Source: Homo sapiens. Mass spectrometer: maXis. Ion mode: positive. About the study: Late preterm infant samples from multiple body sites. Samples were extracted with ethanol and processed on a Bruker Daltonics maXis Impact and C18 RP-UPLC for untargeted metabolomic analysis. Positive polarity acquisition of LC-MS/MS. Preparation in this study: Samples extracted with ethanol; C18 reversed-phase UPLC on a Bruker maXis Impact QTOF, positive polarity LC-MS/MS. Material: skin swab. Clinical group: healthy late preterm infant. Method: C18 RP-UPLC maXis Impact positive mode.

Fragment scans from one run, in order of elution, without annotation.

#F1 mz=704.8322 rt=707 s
#1 365.138[1.00]
#2 409.270[0.72]
#3 438.289[0.57]
#4 467.310[0.57]
#5 447.294[0.51]
#6 621.420[0.42]
#7 563.380[0.42]
#8 496.333[0.40]
#9 505.337[0.39]
#10 380.248[0.38]
#11 525.362[0.37]
#12 679.464[0.36]
#13 389.251[0.31]
#14 525.851[0.29]
#15 186.122[0.25]
#16 313.203[0.23]
#17 438.789[0.22]
#18 157.105[0.21]
#19 409.769[0.21]
#20 351.224[0.21]
#21 117.092[0.20]
#22 371.239[0.20]
#23 680.463[0.19]
#24 622.415[0.19]
#25 554.373[0.19]
#26 99.082[0.16]
#27 496.838[0.16]
#28 366.144[0.15]

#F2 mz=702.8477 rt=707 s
#1 438.293[1.00]
#2 447.296[0.98]
#3 467.311[0.84]
#4 380.248[0.81]
#5 365.139[0.75]
#6 409.271[0.72]
#7 525.352[0.66]
#8 389.249[0.64]
#9 621.419[0.61]
#10 467.805[0.60]
#11 505.334[0.59]
#12 438.790[0.58]
#13 117.091[0.53]
#14 496.330[0.52]
#15 679.463[0.52]
#16 525.858[0.50]
#17 563.383[0.46]
#18 496.831[0.41]
#19 371.241[0.34]
#20 157.106[0.30]
#21 351.226[0.28]
#22 583.397[0.28]
#23 380.744[0.28]
#24 186.124[0.27]
#25 429.285[0.26]
#26 699.478[0.26]
#27 680.471[0.26]
#28 526.355[0.22]

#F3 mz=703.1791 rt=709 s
#1 365.138[1.00]
#2 467.813[0.78]
#3 438.288[0.71]
#4 496.331[0.69]
#5 467.307[0.66]
#6 409.268[0.66]
#7 389.256[0.63]
#8 438.791[0.63]
#9 380.246[0.59]
#10 679.458[0.55]
#11 447.296[0.54]
#12 525.352[0.50]
#13 621.419[0.50]
#14 505.333[0.50]
#15 186.125[0.42]
#16 409.768[0.42]
#17 554.373[0.37]
#18 351.224[0.32]
#19 380.750[0.31]
#20 175.135[0.27]
#21 117.092[0.27]
#22 496.827[0.26]
#23 583.393[0.25]
#24 680.467[0.24]
#25 331.215[0.24]
#26 468.317[0.23]
#27 390.254[0.23]
#28 563.376[0.22]

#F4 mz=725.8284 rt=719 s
#1 725.830[1.00]
#2 679.453[0.08]
#3 612.425[0.07]
#4 409.261[0.06]
#5 389.254[0.05]
#6 438.280[0.05]
#7 467.805[0.05]
#8 409.768[0.04]
#9 724.256[0.04]
#10 380.254[0.04]
#11 554.379[0.04]

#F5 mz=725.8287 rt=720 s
#1 725.832[1.00]
#2 621.422[0.06]
#3 380.243[0.06]
#4 409.266[0.05]
#5 438.285[0.05]
#6 467.305[0.04]
#7 351.222[0.04]
#8 554.364[0.03]

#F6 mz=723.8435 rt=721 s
#1 409.768[1.00]
#2 467.307[0.83]
#3 232.118[0.77]
#4 525.363[0.75]
#5 438.286[0.71]
#6 467.809[0.71]
#7 117.090[0.69]

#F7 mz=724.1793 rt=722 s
#1 380.249[1.00]
#2 467.309[0.99]
#3 505.331[0.69]
#4 447.294[0.62]
#5 365.150[0.58]

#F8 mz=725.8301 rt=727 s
#1 725.831[1.00]
#2 467.813[0.03]
#3 496.323[0.02]
#4 525.857[0.02]
#5 447.293[0.02]
#6 679.462[0.01]
#7 117.091[0.01]
#8 554.872[0.01]
#9 724.247[0.01]
#10 467.313[0.01]
#11 496.835[0.01]
#12 380.248[0.01]
#13 438.294[0.01]
#14 724.002[0.01]
#15 505.339[0.01]

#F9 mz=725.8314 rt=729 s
#1 725.830[1.00]
#2 226.949[0.03]
#3 320.866[0.02]
#4 216.927[0.02]
#5 351.218[0.02]
#6 496.328[0.02]
#7 467.315[0.02]
#8 706.162[0.02]
#9 447.297[0.01]
#10 554.373[0.01]

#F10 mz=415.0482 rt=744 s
#1 149.060[1.00]
#2 105.035[0.34]
#3 283.026[0.32]
#4 239.000[0.18]
#5 150.984[0.14]
#6 212.984[0.13]
#7 150.063[0.12]
#8 168.993[0.06]
#9 195.009[0.06]
#10 265.019[0.06]
#11 230.998[0.05]
#12 257.012[0.03]
#13 194.977[0.03]
